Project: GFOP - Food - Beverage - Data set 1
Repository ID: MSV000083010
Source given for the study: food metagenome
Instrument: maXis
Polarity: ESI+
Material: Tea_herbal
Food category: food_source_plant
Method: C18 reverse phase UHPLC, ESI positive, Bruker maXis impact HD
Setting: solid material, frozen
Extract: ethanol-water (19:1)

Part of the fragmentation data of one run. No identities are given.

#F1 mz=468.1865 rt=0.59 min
[139.039,417] | [140.040,44] | [150.092,999] | [151.095,120] | [168.102,79]

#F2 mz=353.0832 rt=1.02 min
[135.043,107] | [145.029,149] | [147.044,71] | [163.039,999] | [164.045,52]

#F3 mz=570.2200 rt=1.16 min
[154.049,169] | [210.076,63] | [228.088,999] | [229.088,173] | [408.165,294]
[570.218,988]

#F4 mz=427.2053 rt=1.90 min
[117.035,44] | [145.029,152] | [147.078,42] | [165.094,43] | [175.076,61]
[177.055,999] | [178.057,141] | [187.111,73] | [201.127,60] | [247.132,90]
[248.129,54] | [265.144,326] | [266.149,61] | [343.164,114]

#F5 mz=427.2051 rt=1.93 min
[145.029,149] | [167.117,42] | [175.074,56] | [177.055,999] | [178.058,127]
[187.114,41] | [201.126,42] | [203.108,62] | [247.133,63] | [248.130,45]
[265.142,138] | [343.166,145] | [344.167,42]

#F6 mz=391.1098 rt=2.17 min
[135.044,52] | [138.067,156] | [149.022,44] | [163.040,160] | [195.088,999]
[196.090,82] | [273.033,45] | [389.181,81]

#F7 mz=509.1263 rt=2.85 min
[149.098,29] | [179.033,106] | [195.100,27] | [198.114,46] | [201.013,50]
[202.021,20] | [216.128,17] | [225.110,20] | [247.165,17] | [276.145,23]
[331.100,156] | [332.115,17] | [332.224,24] | [350.233,105] | [363.067,23]
[420.181,23] | [474.207,17] | [488.244,19] | [494.273,20] | [506.268,43]
[507.262,30] | [509.127,999]

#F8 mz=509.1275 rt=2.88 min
[163.039,26] | [179.034,140] | [180.076,20] | [181.086,99] | [195.100,98]
[198.111,18] | [201.016,50] | [202.019,19] | [216.981,32] | [225.115,105]
[234.988,17] | [271.016,18] | [311.154,19] | [331.099,125] | [332.106,30]
[332.220,18] | [345.156,17] | [350.234,120] | [351.236,21] | [420.186,22]
[488.251,20] | [492.219,19] | [506.257,38] | [509.126,999]

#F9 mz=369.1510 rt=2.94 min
[145.028,215] | [147.045,158] | [177.054,288] | [178.054,57] | [207.066,48]
[259.078,999] | [260.084,142] | [369.150,203]

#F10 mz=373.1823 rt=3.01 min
[177.053,42] | [190.089,46] | [191.070,152] | [203.070,43] | [208.096,325]
[371.168,176] | [373.184,999]

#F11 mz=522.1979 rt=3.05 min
[111.046,46] | [137.059,57] | [139.037,160] | [153.054,128] | [163.038,95]
[177.054,49] | [181.050,80] | [186.111,90] | [191.071,337] | [192.072,94]
[198.113,164] | [208.100,69] | [212.122,59] | [216.124,145] | [219.063,131]
[267.087,63] | [273.109,52] | [288.124,52] | [300.124,141] | [307.114,56]
[318.132,92] | [319.082,52] | [336.143,374] | [337.130,55] | [354.156,157]
[486.223,58] | [504.188,999] | [505.193,207] | [522.196,358]

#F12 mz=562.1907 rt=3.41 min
[130.087,46] | [139.040,155] | [153.021,52] | [177.056,269] | [178.060,69]
[188.071,999] | [189.073,188] | [195.088,48] | [216.118,49] | [368.132,98]
[369.134,53] | [559.291,64] | [560.263,47] | [560.306,59]

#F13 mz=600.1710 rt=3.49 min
[139.039,624] | [140.043,61] | [151.041,42] | [153.019,74] | [165.054,999]
[166.058,97] | [177.055,270] | [178.059,44] | [287.051,42] | [315.084,183]
[333.098,364] | [334.102,57] | [400.140,62] | [485.103,153] | [598.285,41]

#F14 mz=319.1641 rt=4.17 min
[147.045,274] | [192.099,614] | [193.104,185] | [195.080,215] | [197.094,394]
[198.101,182] | [202.087,203] | [203.094,286] | [204.103,261] | [206.119,191]
[207.086,390] | [211.075,230] | [215.097,498] | [222.104,349] | [224.083,276]
[225.089,244] | [238.099,202] | [240.114,201] | [266.114,188] | [278.118,208]
[288.119,276] | [292.132,221] | [294.146,223] | [296.130,333] | [307.084,999]

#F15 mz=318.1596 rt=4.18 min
[137.061,155] | [149.059,172] | [192.100,411] | [195.080,125] | [202.084,152]
[203.092,142] | [204.100,203] | [206.119,153] | [207.082,199] | [211.076,161]
[215.098,271] | [220.088,138] | [222.105,166] | [238.100,149] | [240.113,188]
[258.110,117] | [266.120,220] | [288.117,148] | [292.134,115] | [294.145,114]
[296.129,144] | [307.084,999] | [308.126,115] | [310.144,122] | [318.159,286]

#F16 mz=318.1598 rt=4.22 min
[107.049,318] | [137.061,397] | [149.063,318] | [174.092,312] | [188.066,374]
[190.084,695] | [191.090,557] | [192.100,664] | [195.080,329] | [197.095,999]
[198.101,977] | [203.097,473] | [204.099,363] | [205.110,397] | [206.115,751]
[207.089,343] | [220.087,681] | [238.098,304] | [240.109,293] | [251.107,445]
[266.124,338] | [267.113,312] | [278.118,352] | [288.117,312] | [294.146,312]
[296.130,532] | [307.084,560] | [318.158,391]

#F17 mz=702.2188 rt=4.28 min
[319.083,54] | [334.107,999] | [335.111,199] | [336.117,51] | [702.220,150]

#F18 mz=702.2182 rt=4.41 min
[334.108,999] | [335.111,226] | [336.121,388] | [337.127,71] | [541.306,43]
[702.220,120]

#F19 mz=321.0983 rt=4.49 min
[145.027,93] | [177.052,48] | [262.080,92] | [275.094,155] | [276.104,51]
[278.082,329] | [279.090,108] | [291.081,73] | [292.097,999] | [293.100,182]
[304.096,344] | [305.100,88] | [306.076,401] | [307.082,266] | [308.090,58]
[318.077,543] | [319.079,111] | [321.097,827]

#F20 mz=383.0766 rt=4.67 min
[105.035,999] | [106.041,93] | [145.103,61] | [161.132,52] | [176.071,96]
[190.085,422] | [191.057,101] | [191.089,59] | [193.053,76] | [194.055,56]
[250.066,77] | [292.069,63] | [293.080,189] | [294.085,85] | [295.097,114]
[308.069,53] | [320.068,93] | [321.104,57] | [323.092,478] | [324.091,154]
[335.089,93] | [338.108,111] | [352.081,178] | [367.103,179]

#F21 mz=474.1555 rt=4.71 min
[149.096,82] | [153.128,40] | [167.107,30] | [269.022,29] | [269.082,185]
[315.087,71] | [334.109,31] | [335.117,57] | [336.123,84] | [337.126,71]
[338.141,77] | [397.189,31] | [457.122,28] | [458.119,142] | [459.131,75]
[472.140,74] | [474.155,999]

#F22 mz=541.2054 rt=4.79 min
[127.039,40] | [177.053,54] | [334.108,67] | [336.124,54] | [538.270,36]
[539.277,113] | [541.204,999]

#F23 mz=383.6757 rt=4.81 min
[107.049,73] | [136.075,81] | [190.086,231] | [191.086,42] | [217.087,36]
[239.115,41] | [248.092,37] | [267.119,40] | [293.080,147] | [294.083,32]
[295.091,37] | [298.148,45] | [304.130,55] | [313.133,101] | [317.151,43]
[318.153,34] | [320.066,31] | [323.092,215] | [324.099,51] | [326.157,48]
[341.170,35] | [346.164,39] | [354.669,41] | [360.674,114] | [361.171,77]
[361.672,35] | [364.085,45] | [368.670,214] | [369.176,83] | [369.672,73]
[370.181,45] | [374.672,437] | [375.174,175] | [375.669,70] | [376.172,36]
[383.676,999]

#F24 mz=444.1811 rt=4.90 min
[123.043,22] | [177.059,18] | [302.098,41] | [400.156,36] | [401.163,33]
[428.150,187] | [429.155,78] | [442.223,55] | [444.181,999]

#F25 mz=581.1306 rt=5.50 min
[147.113,41] | [312.092,43] | [343.084,109] | [345.060,58] | [357.100,45]
[358.105,45] | [359.110,47] | [360.088,68] | [371.061,328] | [373.129,999]
[374.130,193] | [375.109,502] | [376.112,121] | [377.082,65] | [379.074,64]
[386.084,419] | [387.078,51] | [394.098,68] | [395.095,60] | [401.106,151]
[423.146,43] | [431.067,46] | [433.084,59] | [449.074,138] | [467.088,165]
[578.157,43]

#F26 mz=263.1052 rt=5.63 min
[149.060,98] | [161.049,50] | [176.071,999] | [177.073,121] | [218.074,61]
[246.068,80]

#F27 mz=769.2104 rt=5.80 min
[365.100,497] | [366.103,101] | [395.075,114] | [410.097,108] | [425.121,999]
[426.124,228] | [427.126,44]

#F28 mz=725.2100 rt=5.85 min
[359.076,197] | [371.186,53] | [374.100,999] | [375.103,240] | [376.103,50]

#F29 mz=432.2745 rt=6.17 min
[133.101,44] | [147.115,57] | [154.051,569] | [164.073,66] | [180.065,57]
[192.063,51] | [201.169,40] | [210.076,194] | [228.088,999] | [229.090,167]
[403.110,59] | [432.274,793]

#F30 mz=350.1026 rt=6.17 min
[165.090,42] | [292.060,71] | [320.055,999] | [321.058,155] | [335.078,521]
[336.085,83] | [350.103,125]

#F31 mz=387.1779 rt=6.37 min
[133.102,41] | [137.096,42] | [165.089,140] | [187.072,73] | [223.091,63]
[323.088,47] | [341.068,104] | [359.075,999] | [360.077,126] | [373.094,65]
[374.098,236] | [375.108,44] | [387.178,149]

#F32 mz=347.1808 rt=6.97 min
[165.091,203] | [179.106,999] | [180.113,100] | [312.061,98] | [315.050,107]
[345.097,63]

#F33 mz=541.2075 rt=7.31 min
[137.097,296] | [138.100,47] | [165.091,999] | [166.094,127] | [191.070,101]
[213.040,559] | [214.044,56] | [336.122,52] | [377.124,403] | [378.129,127]

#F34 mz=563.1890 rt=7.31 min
[218.990,447] | [234.013,370] | [383.075,265] | [384.079,48] | [398.098,999]
[399.101,240]

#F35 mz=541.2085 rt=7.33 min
[137.097,276] | [165.091,999] | [166.095,121] | [191.068,51] | [213.040,533]
[214.042,68] | [336.123,161] | [377.123,308] | [378.128,67]

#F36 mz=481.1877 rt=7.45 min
[137.095,301] | [138.099,42] | [161.060,101] | [165.091,999] | [166.094,80]
[183.029,264] | [317.102,623] | [318.107,132]

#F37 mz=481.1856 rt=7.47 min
[137.096,363] | [138.099,51] | [161.057,86] | [165.091,999] | [166.100,94]
[183.029,275] | [317.101,608] | [318.106,78] | [449.308,42]

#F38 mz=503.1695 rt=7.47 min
[204.003,468] | [205.012,44] | [211.097,47] | [269.103,51] | [333.176,95]
[338.075,999] | [339.080,225] | [340.078,59] | [501.291,44]

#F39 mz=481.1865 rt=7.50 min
[137.096,353] | [138.100,43] | [161.061,105] | [165.091,999] | [166.095,128]
[183.028,310] | [315.086,99] | [317.103,566] | [318.107,115]

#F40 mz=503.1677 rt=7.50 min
[204.003,605] | [205.005,53] | [336.061,80] | [338.076,999] | [339.081,160]
